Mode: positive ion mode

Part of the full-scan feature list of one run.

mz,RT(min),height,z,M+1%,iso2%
450.362,15.26,2.0e1,-,-,-
647.572,15.26,2.0e1,-,-,-
643.068,15.26,1.6e1,-,-,-
124.972,15.26,1.4e1,-,-,-
284.893,15.27,3.0e1,-,-,-
682.101,15.27,1.8e1,-,-,-
552.516,15.28,5.2e1,-,-,-
529.216,15.28,4.8e1,-,-,-
718.661,15.28,1.6e1,-,-,-
113.521,15.28,1.2e1,-,-,-
767.375,15.28,1.1e1,-,-,-
594.542,15.29,6.0e1,-,-,-
245.876,15.29,3.8e1,-,-,-
588.504,15.29,3.8e1,-,-,-
582.545,15.29,3.5e1,-,-,-
506.444,15.29,3.0e1,-,-,-
609.573,15.29,2.8e1,-,-,-
618.549,15.30,4.8e1,1,57,-
554.519,15.30,3.8e1,-,-,-
649.596,15.30,2.2e1,-,-,-
509.448,15.30,2.2e1,-,-,-
671.576,15.30,1.3e1,-,-,-
565.502,15.31,3.5e1,-,-,-
640.537,15.31,2.1e1,-,-,-
224.987,15.31,1.1e1,-,-,-
592.525,15.31,6.1e1,-,-,-
536.474,15.31,6.0e1,-,-,-
561.086,15.31,5.6e1,-,-,-
632.566,15.31,3.7e1,-,-,-
546.466,15.31,3.6e1,-,-,-
571.431,15.31,2.5e1,-,-,-
441.288,15.31,1.6e1,-,-,-
522.466,15.32,5.4e1,-,-,-
529.208,15.32,4.2e1,-,-,-
715.141,15.32,2.9e1,-,-,-
537.486,15.32,2.8e1,-,-,-
494.778,15.32,1.8e1,-,-,-
302.880,15.32,1.3e1,-,-,-
185.984,15.32,1.3e1,-,-,-
188.974,15.32,1.1e1,-,-,-
510.468,15.33,5.0e1,-,-,-
563.495,15.33,3.3e1,-,-,-
607.554,15.33,2.8e1,-,-,-
549.475,15.33,2.7e1,-,-,-
113.969,15.33,1.5e1,-,-,-
662.606,15.34,3.5e1,-,-,-
525.481,15.34,3.2e1,-,-,-
591.518,15.34,2.8e1,-,-,-
117.962,15.34,2.1e1,-,-,-
559.351,15.34,1.6e1,-,-,-
578.520,15.35,6.4e1,-,-,-
496.452,15.35,3.8e1,-,-,-
520.461,15.35,3.5e1,-,-,-
138.981,15.35,3.0e1,-,-,-
270.269,15.35,2.7e1,-,-,-
642.561,15.35,1.9e1,-,-,-
670.570,15.35,1.7e1,-,-,-
618.541,15.36,4.7e1,-,-,-
165.990,15.36,4.4e1,-,-,-
714.638,15.36,1.5e1,-,-,-
524.483,15.37,5.2e1,-,-,-
606.544,15.37,4.8e1,-,-,-
580.533,15.37,4.8e1,-,-,-
245.872,15.37,4.1e1,-,-,-
534.466,15.37,3.9e1,-,-,-
600.498,15.37,3.3e1,-,-,-
492.424,15.37,2.8e1,-,-,-
543.162,15.37,2.6e1,-,-,-
663.605,15.37,2.0e1,-,-,-
659.555,15.37,1.9e1,-,-,-
612.581,15.37,1.9e1,-,-,-
715.127,15.37,1.7e1,-,-,-
102.135,15.37,1.3e1,-,-,-
478.400,15.37,1.2e1,-,-,-
562.494,15.37,5.8e1,-,-,-
526.502,15.37,4.2e1,-,-,-
551.503,15.37,3.0e1,-,-,-
577.509,15.37,2.9e1,-,-,-
482.438,15.37,2.3e1,-,-,-
680.566,15.37,1.8e1,-,-,-
661.587,15.37,1.6e1,-,-,-
712.606,15.37,1.6e1,-,-,-
508.241,15.38,5.2e1,-,-,-
634.580,15.38,4.7e1,-,-,-
284.900,15.38,3.7e1,-,-,-
676.609,15.38,2.8e1,-,-,-
244.882,15.38,1.6e1,-,-,-
629.521,15.38,1.5e1,-,-,-
717.627,15.38,1.4e1,-,-,-
154.968,15.38,1.3e1,-,-,-
636.590,15.39,4.8e1,-,-,-
586.491,15.39,2.9e1,-,-,-
621.554,15.39,2.9e1,-,-,-
620.570,15.40,4.8e1,1,57,104
579.534,15.40,3.6e1,-,-,-
563.502,15.40,3.4e1,-,-,-
335.301,15.40,3.1e1,-,-,-
591.509,15.40,2.5e1,-,-,-
504.429,15.40,1.6e1,-,-,-
215.121,15.40,1.4e1,-,-,-
454.404,15.40,1.1e1,-,-,-
549.483,15.41,3.1e1,-,-,-
589.507,15.41,2.9e1,-,-,-
597.563,15.41,2.3e1,-,-,-
603.533,15.41,2.2e1,-,-,-
708.660,15.41,1.6e1,-,-,-
540.509,15.42,5.6e1,-,-,-
608.548,15.42,5.2e1,-,-,-
383.258,15.42,4.9e1,-,-,-
526.493,15.42,4.6e1,-,-,-
662.600,15.42,3.4e1,-,-,-
317.267,15.42,2.9e1,-,-,-
556.546,15.42,1.9e1,-,-,-
102.130,15.42,1.7e1,-,-,-
583.566,15.42,1.7e1,-,-,-
286.893,15.42,1.5e1,-,-,-
508.231,15.42,4.8e1,-,-,-
607.543,15.42,3.4e1,-,-,-
537.482,15.42,3.2e1,-,-,-
631.546,15.42,2.3e1,-,-,-
514.500,15.42,2.0e1,-,-,-
714.619,15.42,1.9e1,-,-,-
644.558,15.43,3.8e1,-,-,-
619.560,15.43,3.0e1,-,-,-
617.530,15.43,2.7e1,-,-,-
637.587,15.43,2.5e1,-,-,-
668.551,15.43,2.1e1,-,-,-
244.878,15.43,1.9e1,-,-,-
726.632,15.43,1.1e1,-,-,-
594.548,15.44,5.9e1,-,-,-
646.574,15.44,3.7e1,-,-,-
101.511,15.44,3.2e1,-,-,-
614.524,15.44,2.7e1,-,-,-
525.490,15.44,2.7e1,-,-,-
541.512,15.44,2.3e1,-,-,-
533.452,15.44,1.5e1,-,-,-
565.508,15.45,3.7e1,-,-,-
539.493,15.45,3.3e1,-,-,-
471.290,15.45,3.2e1,-,-,-
927.170,15.45,2.3e1,-,-,-
671.578,15.45,1.4e1,-,-,-
524.477,15.46,5.9e1,-,-,-
453.756,15.46,2.4e1,-,-,-
511.467,15.46,2.0e1,-,-,-
587.492,15.46,1.7e1,-,-,-
516.416,15.46,1.2e1,-,-,-
124.966,15.46,1.2e1,-,-,-
622.585,15.47,5.6e1,-,-,-
596.556,15.47,4.8e1,-,-,-
520.443,15.47,3.3e1,-,-,-
103.959,15.47,1.5e1,-,-,-
548.477,15.47,5.3e1,-,-,-
532.451,15.47,3.1e1,-,-,-
635.573,15.47,2.9e1,-,-,-
927.149,15.47,2.3e1,1,52,-
509.459,15.47,2.0e1,-,-,-
518.430,15.47,1.7e1,-,-,-
571.417,15.47,1.3e1,-,-,-
534.461,15.48,5.0e1,-,-,-
531.233,15.48,3.0e1,-,-,-
688.631,15.48,2.6e1,-,-,-
494.446,15.48,2.5e1,-,-,-
114.015,15.48,2.0e1,-,-,-
102.130,15.48,1.6e1,-,-,-
632.560,15.49,4.8e1,-,-,-
115.970,15.49,4.1e1,-,-,-
663.613,15.49,2.8e1,-,-,-
627.559,15.49,2.2e1,-,-,-
521.457,15.49,2.0e1,-,-,-
313.892,15.49,1.3e1,-,-,-
602.515,15.50,5.3e1,-,-,-
525.477,15.50,3.0e1,-,-,-
575.489,15.50,2.6e1,-,-,-
544.438,15.50,2.0e1,-,-,-
765.394,15.50,1.6e1,-,-,-
241.884,15.50,1.3e1,-,-,-
334.293,15.51,7.2e1,-,-,-
588.498,15.51,4.5e1,-,-,-
523.452,15.51,3.0e1,-,-,-
541.163,15.51,1.9e1,-,-,-
710.621,15.51,1.8e1,-,-,-
156.996,15.51,1.3e1,-,-,-
592.532,15.52,6.0e1,-,-,-
646.565,15.52,4.4e1,-,-,-
593.530,15.52,3.9e1,-,-,-
927.168,15.52,2.2e1,-,-,-
117.964,15.52,1.7e1,-,-,-
142.989,15.53,3.2e1,-,-,-
652.616,15.53,3.0e1,-,-,-
586.485,15.53,2.5e1,-,-,-
511.458,15.53,2.3e1,-,-,-
524.477,15.53,6.6e1,-,-,-
243.877,15.53,5.7e1,-,-,-
182.962,15.53,5.3e1,-,-,-
100.963,15.53,2.0e1,-,-,-
671.587,15.53,1.8e1,-,-,-
712.622,15.53,1.5e1,-,-,-
679.632,15.53,1.5e1,-,-,-
576.502,15.54,6.5e1,-,-,-
583.549,15.54,2.5e1,-,-,-
665.620,15.54,2.1e1,-,-,-
136.025,15.54,1.4e1,-,-,-
536.481,15.55,6.9e1,-,-,-
580.528,15.55,6.3e1,1,55,-
607.558,15.55,3.4e1,-,-,-
703.599,15.55,2.0e1,-,-,-
494.782,15.55,2.0e1,-,-,-
634.581,15.56,6.6e1,-,-,-
622.576,15.56,6.5e1,-,-,-
579.518,15.56,4.8e1,-,-,-
223.983,15.56,3.8e1,-,-,-
508.235,15.56,3.2e1,-,-,-
468.443,15.56,1.9e1,-,-,-
522.460,15.57,5.4e1,-,-,-
604.534,15.57,5.4e1,-,-,-
482.445,15.57,2.4e1,-,-,-
504.414,15.57,1.7e1,-,-,-
167.984,15.57,1.3e1,-,-,-
562.486,15.58,6.1e1,-,-,-
568.539,15.58,5.0e1,-,-,-
537.476,15.58,3.5e1,-,-,-
555.534,15.58,2.3e1,-,-,-
659.571,15.58,2.2e1,-,-,-
471.307,15.58,1.7e1,-,-,-
580.538,15.58,7.0e1,-,-,-
594.545,15.58,6.2e1,-,-,-
560.477,15.58,4.4e1,-,-,-
115.969,15.58,3.7e1,-,-,-
589.499,15.58,2.8e1,-,-,-
665.610,15.58,2.2e1,-,-,-
499.466,15.58,1.8e1,-,-,-
185.985,15.58,1.2e1,-,-,-
510.463,15.59,5.5e1,-,-,-
595.539,15.59,4.3e1,-,-,-
406.311,15.59,4.2e1,-,-,-
630.547,15.59,3.7e1,-,-,-
605.527,15.59,3.5e1,-,-,-
541.509,15.59,3.0e1,-,-,-
601.500,15.59,2.3e1,-,-,-
103.962,15.59,1.8e1,-,-,-
766.420,15.59,1.3e1,-,-,-
456.433,15.59,1.2e1,-,-,-
112.519,15.60,5.4e1,-,-,-
574.493,15.60,4.9e1,-,-,-
676.615,15.60,4.6e1,-,-,-
498.472,15.60,3.5e1,-,-,-
512.481,15.60,3.4e1,-,-,-
101.016,15.60,2.3e1,-,-,-
600.366,15.60,1.7e1,-,-,-
554.522,15.61,6.5e1,-,-,-
567.520,15.61,5.2e1,-,-,-
498.464,15.61,3.4e1,-,-,-
427.274,15.61,3.1e1,-,-,-
586.490,15.61,3.1e1,-,-,-
661.572,15.61,2.5e1,-,-,-
513.482,15.61,2.4e1,-,-,-
765.402,15.61,2.3e1,-,-,-
675.589,15.61,2.2e1,-,-,-
273.153,15.61,1.8e1,-,-,-
215.124,15.61,1.8e1,-,-,-
101.965,15.61,1.3e1,-,-,-
156.989,15.61,1.2e1,-,-,-
540.509,15.62,5.6e1,-,-,-
522.473,15.62,5.0e1,-,-,-
688.616,15.62,3.7e1,-,-,-
645.553,15.62,2.8e1,-,-,-
673.589,15.62,2.0e1,-,-,-
661.386,15.62,1.7e1,-,-,-
478.405,15.62,1.6e1,-,-,-
655.541,15.62,1.5e1,-,-,-
672.571,15.63,3.1e1,-,-,-
678.636,15.63,3.0e1,-,-,-
657.558,15.63,2.5e1,-,-,-
569.535,15.63,2.5e1,-,-,-
927.156,15.63,1.9e1,-,-,-
767.410,15.63,1.5e1,-,-,-
591.518,15.64,4.1e1,-,-,-
581.540,15.64,4.0e1,-,-,-
626.517,15.64,3.5e1,-,-,-
639.591,15.64,3.0e1,-,-,-
700.616,15.64,2.1e1,-,-,-
468.415,15.64,2.1e1,-,-,-
658.571,15.64,4.4e1,-,-,-
647.583,15.64,3.7e1,-,-,-
603.502,15.64,3.1e1,-,-,-
494.448,15.64,2.9e1,-,-,-
573.354,15.64,2.6e1,-,-,-
615.510,15.64,2.2e1,-,-,-
643.550,15.64,2.0e1,-,-,-
685.560,15.64,1.6e1,-,-,-
512.491,15.65,3.9e1,-,-,-
553.507,15.65,3.5e1,-,-,-
523.461,15.65,2.3e1,-,-,-
718.658,15.65,2.3e1,-,-,-
604.539,15.66,6.6e1,-,-,-
616.540,15.66,4.3e1,-,-,-
666.636,15.66,4.1e1,-,-,-
690.631,15.66,3.6e1,-,-,-
496.453,15.66,3.5e1,-,-,-
575.482,15.66,3.2e1,-,-,-
492.418,15.66,2.8e1,-,-,-
670.564,15.66,2.6e1,-,-,-
659.593,15.66,2.2e1,-,-,-
687.596,15.66,2.0e1,-,-,-
521.435,15.66,1.9e1,-,-,-
101.970,15.66,1.3e1,-,-,-
110.022,15.66,1.1e1,-,-,-
338.321,15.67,5.5e1,-,-,-
596.571,15.67,4.8e1,1,50,-
186.979,15.67,3.7e1,-,-,-
539.501,15.67,3.5e1,-,-,-
696.604,15.67,2.4e1,-,-,-
441.274,15.67,2.1e1,-,-,-
667.658,15.67,2.0e1,-,-,-
182.183,15.67,1.9e1,-,-,-
618.548,15.68,6.9e1,-,-,-
406.303,15.68,5.6e1,-,-,-
338.326,15.68,5.5e1,-,-,-
628.519,15.68,3.1e1,-,-,-
629.520,15.68,2.7e1,-,-,-
549.477,15.68,2.7e1,-,-,-
719.634,15.68,1.5e1,-,-,-
669.541,15.68,1.2e1,-,-,-
645.571,15.69,2.7e1,-,-,-
710.605,15.69,2.4e1,-,-,-
547.476,15.69,2.0e1,-,-,-
522.460,15.69,6.0e1,-,-,-
602.513,15.69,5.6e1,-,-,-
636.592,15.69,4.8e1,-,-,-
365.247,15.70,7.3e1,-,-,-
508.453,15.70,4.1e1,-,-,-
619.553,15.70,3.9e1,-,-,-
690.619,15.70,3.6e1,-,-,-
659.562,15.70,2.4e1,-,-,-
182.961,15.71,4.5e1,-,-,-
702.622,15.71,3.0e1,-,-,-
675.604,15.71,2.8e1,-,-,-
715.141,15.71,2.3e1,-,-,-
698.586,15.71,1.7e1,-,-,-
756.684,15.71,1.6e1,-,-,-
117.966,15.71,1.5e1,-,-,-
504.421,15.71,1.5e1,-,-,-
519.444,15.71,1.4e1,-,-,-
616.534,15.72,6.9e1,-,-,-
644.558,15.72,5.3e1,-,-,-
520.450,15.72,4.2e1,-,-,-
449.241,15.72,1.3e1,-,-,-
650.606,15.73,5.9e1,-,-,-
676.609,15.73,5.0e1,-,-,-
534.472,15.73,4.8e1,-,-,-
243.881,15.73,4.3e1,-,-,-
532.439,15.73,3.3e1,-,-,-
556.535,15.73,3.0e1,-,-,-
559.463,15.73,1.7e1,-,-,-
740.657,15.73,1.2e1,-,-,-
365.255,15.74,5.6e1,-,-,-
662.608,15.74,5.0e1,-,-,-
664.624,15.74,4.9e1,-,-,-
659.578,15.74,2.8e1,-,-,-
506.435,15.74,2.6e1,-,-,-
638.616,15.75,4.7e1,-,-,-
603.513,15.75,3.7e1,-,-,-
598.554,15.75,3.2e1,-,-,-
673.596,15.75,2.1e1,-,-,-
103.962,15.75,1.8e1,-,-,-
485.313,15.75,4.6e1,-,-,-
112.520,15.75,4.6e1,-,-,-
535.459,15.75,3.1e1,-,-,-
525.480,15.75,3.0e1,-,-,-
625.588,15.75,3.0e1,-,-,-
559.454,15.75,1.6e1,-,-,-
767.422,15.75,1.4e1,-,-,-
632.556,15.76,6.2e1,-,-,-
522.469,15.76,4.6e1,-,-,-
553.505,15.76,3.6e1,-,-,-
413.243,15.76,3.2e1,-,-,-
651.601,15.76,3.1e1,-,-,-
645.556,15.76,3.0e1,-,-,-
549.467,15.76,2.8e1,-,-,-
587.473,15.76,2.0e1,-,-,-
744.698,15.76,1.4e1,-,-,-
519.444,15.76,1.4e1,-,-,-
821.459,15.76,1.1e1,-,-,-
507.234,15.77,4.6e1,-,-,-
661.580,15.77,3.9e1,-,-,-
605.534,15.77,3.9e1,-,-,-
607.550,15.77,3.8e1,-,-,-
686.594,15.77,3.6e1,-,-,-
617.525,15.77,3.1e1,-,-,-
589.489,15.77,2.8e1,-,-,-
284.896,15.77,2.0e1,-,-,-
404.327,15.77,1.6e1,-,-,-
767.369,15.77,1.3e1,-,-,-
555.523,15.78,3.7e1,-,-,-
720.668,15.78,2.4e1,-,-,-
732.662,15.78,1.9e1,-,-,-
571.443,15.78,1.6e1,-,-,-
524.481,15.79,6.7e1,-,-,-
354.176,15.79,5.2e1,-,-,-
529.338,15.79,4.3e1,-,-,-
